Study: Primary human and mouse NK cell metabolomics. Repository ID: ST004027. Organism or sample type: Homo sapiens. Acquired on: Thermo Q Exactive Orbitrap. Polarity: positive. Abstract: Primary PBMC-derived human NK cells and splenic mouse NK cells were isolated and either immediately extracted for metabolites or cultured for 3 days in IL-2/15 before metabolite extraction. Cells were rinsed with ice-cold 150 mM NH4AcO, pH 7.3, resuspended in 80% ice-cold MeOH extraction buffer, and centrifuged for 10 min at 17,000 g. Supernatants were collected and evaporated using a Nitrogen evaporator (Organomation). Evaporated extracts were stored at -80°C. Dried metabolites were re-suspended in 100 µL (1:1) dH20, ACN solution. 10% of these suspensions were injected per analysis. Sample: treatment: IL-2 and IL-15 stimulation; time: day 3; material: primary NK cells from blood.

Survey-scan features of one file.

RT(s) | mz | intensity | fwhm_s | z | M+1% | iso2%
17 | 114.128 | 4.1e3 | 20 | - | - | -
17 | 181.097 | 3.4e3 | 23 | - | - | -
21 | 234.089 | 5.5e3 | 26 | - | - | -
21 | 215.183 | 4.3e3 | 13 | - | - | -
24 | 136.021 | 4.4e4 | 43 | - | - | -
24 | 112.076 | 1.1e4 | 20 | - | - | -
24 | 168.946 | 5.7e3 | 36 | - | - | -
28 | 532.505 | 6.5e3 | 26 | - | - | -
28 | 158.117 | 4.3e3 | 26 | - | - | -
28 | 354.269 | 4.3e3 | 30 | - | - | -
28 | 396.915 | 3.6e3 | 20 | - | - | -
31 | 211.096 | 5.2e3 | 49 | - | - | -
31 | 177.127 | 4.4e3 | 23 | - | - | -
31 | 127.050 | 3.7e3 | 30 | - | - | -
34 | 208.934 | 4.7e3 | 69 | - | - | -
34 | 158.096 | 4.0e3 | 36 | - | - | -
34 | 230.916 | 3.7e3 | 43 | - | - | -
37 | 113.119 | 6.4e3 | 16 | - | - | -
37 | 87.044 | 4.5e3 | 52 | - | - | -
37 | 362.022 | 4.5e3 | 26 | - | - | -
37 | 229.179 | 4.1e3 | 20 | - | - | -
37 | 143.070 | 3.8e3 | 65 | - | - | -
41 | 238.179 | 4.6e3 | 33 | - | - | -
41 | 157.988 | 3.8e3 | 40 | - | - | -
44 | 149.060 | 6.0e3 | 46 | - | - | -
44 | 201.112 | 3.8e3 | 26 | - | - | -
47 | 370.185 | 7.5e3 | 43 | - | - | -
51 | 531.501 | 1.9e4 | 89 | - | - | -
51 | 266.914 | 5.6e3 | 59 | - | - | -
51 | 168.096 | 4.7e3 | 46 | - | - | -
51 | 268.103 | 4.5e3 | 23 | - | - | -
51 | 421.199 | 4.4e3 | 43 | - | - | -
51 | 100.025 | 4.1e3 | 49 | - | - | -
51 | 284.294 | 3.8e3 | 62 | - | - | -
54 | 181.086 | 4.8e3 | 23 | - | - | -
54 | 198.007 | 4.2e3 | 33 | - | - | -
54 | 128.082 | 4.2e3 | 46 | - | - | -
54 | 215.183 | 3.5e3 | 46 | - | - | -
57 | 319.705 | 2.0e4 | 72 | - | - | -
57 | 113.119 | 6.8e3 | 33 | - | - | -
57 | 220.040 | 6.2e3 | 23 | - | - | -
57 | 544.161 | 6.1e3 | 56 | - | - | -
57 | 232.040 | 4.8e3 | 53 | - | - | -
57 | 132.065 | 4.7e3 | 46 | - | - | -
57 | 209.128 | 3.6e3 | 13 | - | - | -
60 | 212.081 | 1.6e4 | 30 | - | - | -
60 | 199.096 | 5.1e3 | 59 | - | - | -
60 | 187.225 | 3.8e3 | 26 | - | - | -
64 | 422.183 | 5.4e3 | 29 | - | - | -
64 | 206.089 | 5.4e3 | 33 | - | - | -
64 | 166.086 | 5.2e3 | 26 | - | - | -
64 | 143.039 | 5.2e3 | 59 | - | - | -
64 | 139.086 | 4.7e3 | 30 | - | - | -
64 | 227.200 | 4.4e3 | 59 | - | - | -
64 | 148.112 | 4.1e3 | 65 | - | - | -
64 | 316.069 | 3.9e3 | 49 | - | - | -
64 | 308.196 | 3.5e3 | 30 | - | - | -
64 | 171.101 | 3.5e3 | 26 | - | - | -
67 | 268.263 | 4.7e3 | 39 | - | - | -
67 | 98.984 | 3.5e3 | 43 | - | - | -
70 | 88.076 | 7.2e4 | 42 | - | - | -
70 | 79.022 | 6.6e4 | 82 | - | - | -
70 | 136.021 | 4.0e4 | 23 | - | - | -
70 | 141.113 | 1.4e4 | 69 | - | - | -
70 | 338.368 | 5.9e3 | 20 | - | - | -
70 | 515.986 | 5.8e3 | 39 | - | - | -
70 | 125.038 | 4.2e3 | 26 | - | - | -
70 | 155.081 | 3.5e3 | 29 | - | - | -
74 | 143.154 | 1.0e4 | 39 | - | - | -
74 | 543.493 | 8.1e3 | 36 | - | - | -
74 | 113.119 | 6.3e3 | 23 | - | - | -
74 | 349.994 | 4.8e3 | 16 | - | - | -
74 | 156.110 | 4.0e3 | 23 | - | - | -
74 | 151.086 | 4.0e3 | 36 | - | - | -
74 | 202.107 | 3.6e3 | 23 | - | - | -
77 | 141.066 | 5.1e3 | 53 | - | - | -
80 | 294.032 | 1.5e4 | 36 | - | - | -
80 | 140.959 | 5.3e3 | 33 | - | - | -
80 | 151.148 | 5.3e3 | 36 | - | - | -
80 | 255.207 | 3.8e3 | 26 | - | - | -
80 | 112.125 | 3.7e3 | 13 | - | - | -
83 | 292.035 | 3.0e4 | 36 | - | - | -
83 | 212.128 | 6.2e3 | 20 | - | - | -
83 | 209.060 | 4.6e3 | 23 | - | - | -
83 | 129.139 | 4.4e3 | 36 | - | - | -
83 | 340.320 | 4.0e3 | 26 | - | - | -
86 | 503.122 | 7.6e3 | 36 | - | - | -
86 | 489.389 | 5.1e3 | 39 | - | - | -
99 | 313.273 | 1.3e5 | 9 | - | - | -
102 | 716.521 | 1.2e5 | 17 | - | - | -
102 | 89.840 | 1.1e5 | 11 | - | - | -
102 | 161.132 | 8.4e4 | 14 | - | - | -
104 | 742.572 | 1.2e5 | 17 | - | - | -
104 | 125.096 | 1.2e5 | 33 | - | - | -
104 | 758.221 | 1.2e5 | 17 | - | - | -
104 | 81.506 | 1.1e5 | 11 | - | - | -
104 | 83.085 | 1.1e5 | 23 | - | - | -
104 | 90.290 | 1.1e5 | 17 | - | - | -
104 | 97.065 | 9.6e4 | 18 | - | - | -
104 | 112.110 | 9.3e4 | 14 | - | - | -
